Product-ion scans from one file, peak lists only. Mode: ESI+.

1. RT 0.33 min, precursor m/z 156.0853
STRONG [over 20%]	110.015,67.026,54.012,156.086,84.964,53.022,68.986
WEAK [up to 20%]	68.021,61.011,111.016,112.013,125.993,74.037,66.023,151.044,114.994,104.113,91.019,86.065,62.027

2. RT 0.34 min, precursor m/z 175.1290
STRONG [over 20%]	175.129,104.113
WEAK [up to 20%]	110.015,67.026,54.012,105.116,65.064

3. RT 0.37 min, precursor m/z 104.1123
STRONG [over 20%]	60.079,58.063,87.042,69.031
WEAK [up to 20%]	86.058,59.071

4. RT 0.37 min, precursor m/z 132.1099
STRONG [over 20%]	132.110,104.113,116.077
WEAK [up to 20%]	130.058,114.098,70.069,54.012,87.050,118.093,117.080,84.049,105.116

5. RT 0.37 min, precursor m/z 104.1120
STRONG [over 20%]	104.111
WEAK [up to 20%]	70.069,54.012,84.049,87.049,86.064,60.084,58.068,68.015

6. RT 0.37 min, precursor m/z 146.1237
STRONG [over 20%]	146.124,104.112
WEAK [up to 20%]	138.063,130.058,54.012,84.049,132.109,116.076,139.065,87.049,70.069,133.068,105.115

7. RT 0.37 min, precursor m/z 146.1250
STRONG [over 20%]	87.044,60.081,58.065

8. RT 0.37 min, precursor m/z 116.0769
STRONG [over 20%]	116.077,70.069
WEAK [up to 20%]	104.111,54.012,84.049,71.072,87.049

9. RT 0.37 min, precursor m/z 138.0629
STRONG [over 20%]	138.063

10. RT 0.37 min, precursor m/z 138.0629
STRONG [over 20%]	92.045,94.061,65.035,78.030,51.020,79.038,93.053
WEAK [up to 20%]	52.028,66.032,50.013,53.036,67.051,136.032,80.046,120.038,67.039

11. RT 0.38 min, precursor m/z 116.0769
STRONG [over 20%]	70.063

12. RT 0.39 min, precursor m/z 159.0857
STRONG [over 20%]	159.085
